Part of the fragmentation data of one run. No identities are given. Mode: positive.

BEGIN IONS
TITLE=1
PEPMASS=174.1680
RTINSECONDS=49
86.0964 100
156.1380 94
174.1677 74
103.1221 16
100.0753 15
157.1465 9
87.1011 5
88.0751 5
113.0761 4
96.8752 4
124.9666 3
156.1024 3
99.0137 3
86.0202 3
101.0772 2
104.1280 2
84.0840 2
149.0159 2
END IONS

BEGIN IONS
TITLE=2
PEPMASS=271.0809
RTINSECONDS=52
249.0785 100
183.0670 39
127.0398 34
258.0877 34
165.0513 26
235.0581 23
143.0689 23
179.0703 21
211.0576 16
101.0273 15
151.0332 13
177.0638 13
105.0393 12
121.0314 12
171.0693 12
231.0745 12
242.1310 12
241.0757 11
END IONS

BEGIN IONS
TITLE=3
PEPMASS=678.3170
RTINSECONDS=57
220.1188 100
219.1346 31
448.1565 15
133.0935 13
335.0470 13
481.1886 12
441.1759 12
330.1140 10
239.0195 10
230.1414 10
482.1859 9
479.1855 9
483.1767 9
505.0789 8
676.3047 8
367.1281 8
438.0588 8
481.1459 8
END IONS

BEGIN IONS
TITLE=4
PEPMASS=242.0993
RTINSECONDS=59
242.1026 100
167.0340 15
84.0818 10
193.1075 10
191.0408 10
129.1016 8
83.0616 7
201.1099 7
223.1076 7
147.0509 6
225.0495 6
153.0531 6
163.0918 6
195.1236 6
101.0203 5
110.0722 5
123.0439 5
161.0693 5
END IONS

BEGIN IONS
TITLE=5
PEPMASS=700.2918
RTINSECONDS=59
481.1901 100
482.1882 43
421.1674 15
221.0321 14
230.9748 10
144.0769 9
551.0931 8
205.0406 8
559.2209 8
474.1794 8
478.1793 7
483.1919 7
229.0404 7
305.0527 7
576.1550 7
368.1569 7
485.0528 7
540.1735 7
END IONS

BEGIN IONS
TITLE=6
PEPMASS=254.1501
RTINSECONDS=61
254.1476 100
238.1159 68
153.0654 35
170.0921 21
179.0407 13
210.1591 12
177.0163 12
213.0039 12
109.0743 12
120.0817 11
142.0356 11
202.0547 10
214.9163 10
126.1004 9
252.1133 9
186.0869 9
216.0359 9
238.1906 9
END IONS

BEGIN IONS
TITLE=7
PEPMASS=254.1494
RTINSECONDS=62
254.1517 100
210.1617 27
153.0658 19
195.1071 16
170.0916 16
213.9103 13
238.1160 13
236.1187 12
116.0920 12
109.0739 11
124.0804 11
235.1505 10
96.0695 9
85.0627 8
115.0215 8
193.9924 8
171.0920 7
196.1199 7
END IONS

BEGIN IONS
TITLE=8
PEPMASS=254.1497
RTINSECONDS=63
254.1497 100
195.1149 14
109.0792 14
206.1136 14
155.0796 12
170.0887 12
110.0845 12
235.1397 11
96.0655 10
153.0629 10
177.9873 9
236.1585 9
107.0712 8
126.1024 7
237.1264 7
124.0877 7
230.1504 7
116.0430 7
END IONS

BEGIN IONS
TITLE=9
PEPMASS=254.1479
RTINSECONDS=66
254.1486 100
170.0915 22
109.0795 21
126.1006 16
153.0638 15
88.0773 12
206.0611 9
149.0121 7
185.0900 7
206.1171 7
238.1139 7
151.0750 7
189.0500 7
235.1328 7
248.1626 7
127.1070 7
79.9799 7
124.0904 7
END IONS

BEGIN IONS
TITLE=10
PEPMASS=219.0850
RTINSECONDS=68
217.1039 100
127.0403 68
149.0124 29
130.0503 22
195.0196 12
207.9902 11
90.0602 11
145.0548 10
196.9396 10
159.0337 8
159.0822 8
209.0419 8
133.0158 8
131.0476 7
203.1294 6
173.0406 6
END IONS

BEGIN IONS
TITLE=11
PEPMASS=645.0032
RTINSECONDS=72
643.2431 100
175.0384 11
377.1073 11
509.4012 10
496.0352 9
255.2516 9
463.4459 9
642.1668 9
386.0345 8
423.1444 8
436.9857 8
175.1197 8
211.1096 7
317.1131 7
123.0546 7
332.9333 7
352.0687 7
582.8863 7
END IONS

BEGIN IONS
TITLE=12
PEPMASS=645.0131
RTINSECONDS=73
643.2445 100
423.1492 15
559.4981 13
561.5754 12
278.9716 12
314.0328 11
436.9897 10
189.9563 10
361.1075 9
365.8713 9
370.0811 9
584.1470 9
243.0816 9
379.0238 9
424.1496 9
425.8107 9
428.1905 9
303.9926 8
END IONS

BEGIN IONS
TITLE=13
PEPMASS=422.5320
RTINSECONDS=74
131.0026 100
377.0203 92
285.9658 77
379.0140 73
288.9023 71
182.9635 62
126.0356 56
289.9492 54
293.1045 54
310.9746 54
196.0062 50
240.1348 50
420.1555 50
134.9949 48
224.0851 48
250.9169 48
255.8981 48
398.0216 48
END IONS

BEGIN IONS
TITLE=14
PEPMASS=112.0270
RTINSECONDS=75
93.0203 100
112.0280 64
84.0161 59
88.0181 9
83.0491 8
98.0083 8
75.0457 7
END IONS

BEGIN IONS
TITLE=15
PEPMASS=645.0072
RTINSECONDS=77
643.2372 100
301.7168 36
463.5555 33
424.1544 30
246.1388 28
492.1109 28
367.2081 26
407.0598 26
423.1709 25
287.0947 24
286.8949 23
446.0041 22
454.1151 22
459.8656 21
318.8684 20
404.1672 20
637.6794 20
453.1060 19
END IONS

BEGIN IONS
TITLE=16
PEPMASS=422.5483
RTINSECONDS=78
377.0208 100
397.0215 33
333.9530 32
369.1624 30
308.7243 27
324.9767 27
374.1436 26
347.0553 26
353.0565 26
327.1267 24
378.0287 23
221.0364 22
241.1581 22
204.9726 21
258.0959 21
270.9750 21
360.6505 21
145.0948 21
END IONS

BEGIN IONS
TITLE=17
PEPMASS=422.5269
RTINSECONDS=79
131.0028 100
330.1024 64
373.9646 49
377.0232 48
292.8988 39
246.9912 36
314.9330 36
362.3495 35
134.9923 33
137.0192 33
329.6733 33
265.9391 31
386.0325 31
287.9419 30
115.9464 29
171.0159 28
312.9325 28
254.0654 27
END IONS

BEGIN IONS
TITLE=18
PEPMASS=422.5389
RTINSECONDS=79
95.9205 100
128.1086 89
279.2088 84
402.9446 84
412.2347 84
215.0572 80
210.1063 77
403.1666 73
249.0777 70
332.1139 70
331.1071 68
377.0214 68
361.2146 66
125.0705 64
213.1362 64
376.4370 64
271.9521 61
330.1107 61
END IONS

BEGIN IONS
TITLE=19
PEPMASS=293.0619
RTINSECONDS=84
293.0648 100
210.1472 11
258.0881 11
227.9387 10
212.1067 10
165.0528 9
283.1828 9
255.1572 9
291.1873 9
132.1029 8
277.1552 8
131.0790 8
164.9889 7
291.0685 7
204.9145 7
206.1182 7
168.0584 7
233.0064 7
END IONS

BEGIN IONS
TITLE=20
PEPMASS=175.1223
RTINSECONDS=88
175.1225 100
128.0409 15
131.0028 13
147.0386 10
149.0131 9
86.0954 7
159.0884 7
112.0375 5
END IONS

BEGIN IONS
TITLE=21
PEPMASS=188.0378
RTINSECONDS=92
145.1337 100
128.1065 47
86.0950 21
146.0629 17
142.0352 13
188.0414 13
163.9380 11
118.0634 9
146.1367 8
162.0489 8
182.0374 8
84.0779 7
113.0630 7
143.0410 7
87.1007 6
80.0506 6
129.1081 6
173.9915 6
END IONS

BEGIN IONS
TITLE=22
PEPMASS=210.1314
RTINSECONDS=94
210.1313 100
135.0246 71
195.1392 43
144.9858 42
143.1084 37
207.0706 34
95.0621 32
165.1391 30
182.0751 30
123.0929 25
127.0053 25
153.0344 24
164.0298 24
116.9641 23
188.0049 23
END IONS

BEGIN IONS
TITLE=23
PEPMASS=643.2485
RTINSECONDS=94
643.2429 100
249.0868 16
380.9233 13
377.7074 12
255.1451 11
436.6736 10
272.9874 10
256.0679 10
413.1342 10
266.8288 9
507.1362 9
428.4520 9
533.1594 9
557.1839 9
271.9382 8
463.1831 8
339.0013 8
204.0669 8
END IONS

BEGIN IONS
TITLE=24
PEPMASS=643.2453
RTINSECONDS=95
643.2467 100
330.1052 10
270.0527 9
463.1776 8
625.8961 8
303.1116 7
526.1406 7
443.2270 7
462.8569 7
410.9694 6
591.1509 6
168.9515 6
418.4767 6
468.9117 6
455.1167 6
640.9826 6
377.0895 5
526.9708 5
END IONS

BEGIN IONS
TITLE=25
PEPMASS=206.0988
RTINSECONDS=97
188.0708 100
146.0605 31
189.0754 19
159.0925 18
144.0823 13
118.0675 11
132.0824 7
170.0607 7
143.0735 5
130.0647 5
147.0603 4
135.1160 2
206.0989 2
110.0616 2
117.0563 2
115.0499 2
155.0595 2
133.0510 2
END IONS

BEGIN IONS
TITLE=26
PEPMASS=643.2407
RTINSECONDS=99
643.2388 100
423.1427 18
590.4374 11
353.0772 11
463.1762 9
112.9917 9
330.1223 9
564.1694 8
222.1008 8
546.9510 7
593.1366 7
85.0303 7
411.1411 7
377.0783 6
538.3627 6
548.1092 6
140.9920 6
331.1170 6
END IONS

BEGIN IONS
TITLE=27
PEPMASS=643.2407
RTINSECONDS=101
643.2417 100
464.1909 10
300.1083 10
363.1167 8
423.1536 8
538.3430 8
332.0966 7
403.0951 6
129.0585 6
350.0496 6
447.1362 6
471.1156 6
626.3132 6
462.5134 5
549.6360 5
436.0642 5
625.1563 5
175.0927 5
END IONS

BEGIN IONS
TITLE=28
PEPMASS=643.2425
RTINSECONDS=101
643.2447 100
330.1074 13
463.1816 9
425.1548 9
423.1284 8
399.1248 6
553.7247 6
456.3218 6
183.0655 6
405.1375 6
509.0903 6
404.0373 5
146.1662 5
221.1040 5
304.9893 5
177.0997 5
414.9763 5
280.0639 5
END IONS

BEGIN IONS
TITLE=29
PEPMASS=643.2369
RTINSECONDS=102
643.2410 100
423.1468 12
425.1559 9
240.0774 8
343.1033 7
546.1304 6
147.0687 6
559.5984 6
641.2328 6
499.7899 6
385.1777 6
142.9868 5
389.1485 5
442.9387 5
463.9583 5
326.1332 5
330.1094 5
422.9956 5
END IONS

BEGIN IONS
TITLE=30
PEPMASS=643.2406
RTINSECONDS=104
643.2440 100
330.1122 9
300.0942 8
523.1974 5
423.1411 5
640.9850 5
449.0312 5
249.0801 4
424.1524 4
310.1859 4
286.1097 4
243.0883 4
621.6143 4
641.2346 4
420.8550 4
220.0617 3
404.2129 3
434.1002 3
END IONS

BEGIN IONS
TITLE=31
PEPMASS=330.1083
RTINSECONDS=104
330.1045 100
214.1131 16
229.0637 14
139.9429 11
248.1507 11
178.0557 10
185.0808 10
185.1648 10
130.0881 9
205.0495 9
215.1263 9
264.9740 9
255.1629 9
138.1343 9
233.1641 9
259.0504 9
328.2054 9
219.0193 8
END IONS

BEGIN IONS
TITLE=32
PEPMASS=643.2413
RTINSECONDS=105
643.2429 100
423.1476 10
330.1113 9
640.2378 6
321.1019 5
640.2740 4
202.0508 4
444.2940 3
462.5511 3
622.0253 3
192.9981 3
258.0898 3
205.0819 3
363.1424 3
641.2986 3
229.0654 2
405.0804 2
517.0484 2
END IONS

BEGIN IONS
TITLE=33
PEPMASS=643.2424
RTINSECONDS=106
643.2415 100
423.1487 27
330.1113 14
519.6302 5
363.1352 5
424.1447 5
85.0272 5
554.5715 3
390.1599 3
148.0401 3
524.2323 3
261.0941 3
641.2360 3
91.0932 3
249.0381 3
384.1558 3
640.2231 3
209.0076 3
END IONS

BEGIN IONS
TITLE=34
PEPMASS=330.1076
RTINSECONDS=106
330.1078 100
220.0626 19
177.0065 17
231.1700 13
214.1142 13
177.0504 12
188.1211 12
180.0599 11
185.1564 10
219.1398 10
284.0910 9
127.0379 9
169.0954 9
186.1214 9
219.0631 9
224.1217 9
81.0321 8
132.1012 8
END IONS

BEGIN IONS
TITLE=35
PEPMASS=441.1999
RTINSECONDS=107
301.0876 100
259.0468 81
337.0793 80
111.0383 76
319.0742 73
97.0281 69
86.0301 53
240.0705 53
431.1536 53
298.0631 51
85.0287 49
131.0676 49
330.1061 49
185.0777 47
253.0703 47
116.0751 46
321.0703 43
405.1656 43
END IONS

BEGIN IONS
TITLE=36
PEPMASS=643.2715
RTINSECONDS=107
330.1124 100
423.1522 53
640.2331 29
243.0813 21
238.0667 21
331.1172 20
559.2021 18
424.1581 17
203.0906 16
440.4737 15
142.0582 15
373.1027 15
466.0305 15
301.0821 14
157.0169 14
199.0250 12
597.1648 12
597.9087 12
END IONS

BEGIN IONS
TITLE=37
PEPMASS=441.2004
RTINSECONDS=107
337.0800 100
301.0832 87
85.0282 68
249.0780 64
143.0733 58
203.0910 58
221.1032 52
292.0750 49
202.0484 47
237.0235 47
119.0770 40
377.1267 39
157.0199 36
412.0395 36
213.0673 35
264.0535 34
175.0424 33
241.1709 33
END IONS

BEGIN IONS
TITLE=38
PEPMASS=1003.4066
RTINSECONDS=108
203.0936 100
221.1021 98
143.0709 93
383.1550 73
441.1956 37
185.0825 34
145.0484 32
545.2079 25
222.1042 20
325.1085 18
823.3592 15
603.2515 14
643.2554 14
402.1744 14
734.1557 12
461.1224 12
644.2582 11
438.7345 10
END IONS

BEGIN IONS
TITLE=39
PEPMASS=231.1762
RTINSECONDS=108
86.0964 100
116.0718 13
87.0999 11
185.1644 7
149.0197 7
117.0708 6
221.0438 6
84.0795 6
147.0518 6
222.1192 6
213.1968 5
101.0591 5
132.1024 5
162.9193 5
203.9952 5
163.0097 4
169.1581 4
142.0872 4
END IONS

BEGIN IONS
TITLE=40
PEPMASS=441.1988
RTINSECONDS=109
221.1030 100
85.0302 90
203.0962 84
185.0816 63
301.0823 55
143.0724 54
342.6547 47
175.0328 46
127.0390 45
250.0845 41
439.1760 39
126.0774 38
392.7497 38
258.0909 37
167.0308 36
330.1094 34
119.0692 33
131.0677 33
END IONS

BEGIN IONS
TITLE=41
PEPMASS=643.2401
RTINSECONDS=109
643.2428 100
330.1096 21
423.1476 14
424.1470 6
331.1125 5
217.0393 4
640.7316 4
405.1390 4
303.1122 3
143.0698 3
240.0584 2
435.3459 2
523.2031 2
212.0119 2
379.0795 2
566.0244 2
182.9764 2
216.1301 2
END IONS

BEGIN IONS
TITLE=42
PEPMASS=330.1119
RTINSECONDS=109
330.1091 100
321.1000 31
190.0504 17
229.0653 11
220.0582 11
186.1236 11
277.0547 10
214.1145 10
148.0399 10
193.0379 8
153.0356 8
86.0967 7
223.0421 7
128.9875 7
213.1568 7
200.1043 6
249.0905 6
217.0389 6
END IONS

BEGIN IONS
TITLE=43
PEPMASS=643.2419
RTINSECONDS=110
643.2416 100
330.1097 15
640.2377 11
423.1466 9
640.7251 4
405.1318 4
583.2292 3
220.0623 3
625.2388 3
259.1080 2
300.1055 2
321.1039 2
182.0835 2
406.1327 2
363.1271 2
424.1506 2
224.0876 2
303.1061 2
END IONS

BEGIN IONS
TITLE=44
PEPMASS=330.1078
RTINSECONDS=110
330.1076 100
186.1229 14
321.1003 13
86.0963 12
185.1625 10
259.0557 8
213.1280 7
207.0571 7
300.0994 6
249.0755 6
313.1792 6
214.1170 6
234.1340 6
200.1036 5
84.0835 5
167.1582 5
170.1062 5
166.0393 5
END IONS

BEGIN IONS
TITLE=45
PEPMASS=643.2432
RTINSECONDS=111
643.2411 100
423.1512 15
330.1075 9
321.1001 6
583.2319 4
641.2408 3
363.1271 3
640.2683 3
220.0621 3
569.4268 3
640.7327 3
333.0796 2
345.1255 2
240.0696 2
367.1312 2
200.0934 2
524.1906 2
571.1652 2
END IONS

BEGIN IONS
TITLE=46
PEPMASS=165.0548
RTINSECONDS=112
165.0550 100
123.0457 24
137.0549 13
154.0612 12
128.0215 9
119.0438 8
109.0657 8
91.0519 7
102.9443 7
118.9451 7
84.0789 7
129.0993 6
141.9765 6
158.8704 5
END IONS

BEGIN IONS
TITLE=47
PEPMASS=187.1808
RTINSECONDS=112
187.1835 100
86.0963 49
147.1139 20
159.1516 18
85.0638 17
129.1033 17
119.0812 15
116.0726 14
101.1114 14
142.0367 14
120.0250 12
182.9990 12
171.7869 11
129.0155 11
91.9784 11
112.0836 10
131.9742 9
159.9668 9
END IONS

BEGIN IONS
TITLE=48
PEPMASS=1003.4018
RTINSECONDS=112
221.1024 100
203.0917 60
383.1523 57
143.0692 53
185.0798 39
163.0629 20
145.0478 19
325.1098 16
173.0840 16
113.0587 16
441.2215 16
97.0278 15
279.1402 15
603.2507 12
643.2202 12
179.0986 10
475.1977 8
321.1060 8
END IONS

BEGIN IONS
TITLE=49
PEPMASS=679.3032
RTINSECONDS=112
279.1439 100
143.0676 98
203.0916 93
185.0804 55
221.1037 52
155.0698 51
113.0611 25
280.1490 15
495.1223 15
441.1924 14
145.0507 13
502.1799 12
127.0416 11
513.2119 11
384.1731 10
125.1101 10
156.0787 10
219.0876 10
END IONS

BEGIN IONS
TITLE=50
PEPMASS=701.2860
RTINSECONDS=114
701.2803 100
481.1884 25
440.6613 9
480.1405 8
421.1639 7
348.0635 7
203.0940 7
359.1429 7
699.2454 7
261.0889 7
245.1245 6
469.0627 6
463.1933 6
698.7331 6
275.0114 6
447.1815 5
515.1627 5
111.0361 5
END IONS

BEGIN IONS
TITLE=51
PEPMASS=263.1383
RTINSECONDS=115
261.1316 100
263.1348 44
86.0955 4
END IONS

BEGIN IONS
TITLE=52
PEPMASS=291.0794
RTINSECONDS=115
291.0814 100
289.0892 76
177.0409 19
249.0447 16
223.0391 12
248.0399 11
207.0561 10
144.1224 9
239.0855 9
176.0760 9
201.1294 9
84.0801 8
132.0996 8
160.0983 8
120.0814 8
115.0091 8
289.2108 8
246.9637 7
END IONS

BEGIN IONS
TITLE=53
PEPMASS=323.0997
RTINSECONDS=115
277.0958 100
251.0753 59
120.0832 33
278.0960 27
207.0503 27
233.0702 20
205.0400 18
241.0991 18
202.0876 17
128.0736 13
292.2005 12
213.1244 10
295.1068 10
231.0564 10
178.0763 10
204.0619 9
291.6892 9
166.0601 9
END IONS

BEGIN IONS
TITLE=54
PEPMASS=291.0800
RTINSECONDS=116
291.0806 100
289.0919 58
249.0369 14
177.0442 14
146.0554 11
221.0745 9
143.1200 8
180.1105 8
181.0522 8
289.1682 8
87.0988 8
182.9523 8
272.1157 8
107.0605 7
205.0185 7
244.0523 7
289.0518 7
153.1266 7
END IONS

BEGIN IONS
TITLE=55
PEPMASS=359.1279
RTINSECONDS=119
359.1295 100
219.0023 19
193.0421 17
205.0423 16
200.1224 16
86.0979 15
259.0419 15
357.1430 14
208.0273 14
139.0310 13
222.0871 12
209.0704 12
239.0219 12
320.1216 12
354.6570 11
357.1979 11
130.0280 11
180.0356 11
END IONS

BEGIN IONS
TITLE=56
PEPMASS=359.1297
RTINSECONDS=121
359.1283 100
269.1000 11
148.0402 5
199.1801 4
335.1022 4
249.0767 4
357.2147 4
343.1847 3
350.1374 3
85.0307 3
168.0589 3
259.0485 3
305.0855 3
159.0492 3
217.0400 3
168.0954 2
225.1261 2
152.0687 2
END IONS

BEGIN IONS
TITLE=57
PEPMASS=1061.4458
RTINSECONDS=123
143.0698 100
279.1447 45
203.0886 42
185.0805 32
221.1005 29
441.1934 24
383.1512 21
155.0752 19
85.0271 14
204.0948 10
144.0709 9
701.2808 9
129.0556 8
145.0497 8
324.1983 7
603.2663 7
896.4310 7
661.2940 7
END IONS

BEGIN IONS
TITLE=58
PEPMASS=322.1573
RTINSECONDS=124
303.1414 100
322.1544 23
304.1456 13
305.1535 3
END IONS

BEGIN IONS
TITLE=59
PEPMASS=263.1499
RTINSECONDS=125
87.0444 100
175.0886 15
86.0980 14
150.0638 14
120.0849 11
211.0763 11
209.1086 10
145.0469 10
239.0967 8
131.0726 8
179.1549 8
180.1037 8
234.2036 7
247.1047 7
263.1480 7
149.0090 7
172.9492 7
191.1081 7
END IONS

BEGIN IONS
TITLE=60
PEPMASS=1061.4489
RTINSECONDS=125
143.0705 100
203.0922 98
279.1455 65
383.1580 65
221.1027 63
185.0803 53
441.1951 24
661.2966 20
603.2564 18
113.0607 15
499.2409 15
384.1598 13
127.0380 13
97.0291 13
204.0957 12
545.2122 12
145.0486 9
280.1381 7
END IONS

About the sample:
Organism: Homo sapiens
MS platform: maXis
Study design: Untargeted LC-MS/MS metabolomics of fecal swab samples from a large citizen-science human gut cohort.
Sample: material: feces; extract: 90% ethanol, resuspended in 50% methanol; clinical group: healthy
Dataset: AmericanGut3K dataset
Tags: Fecal
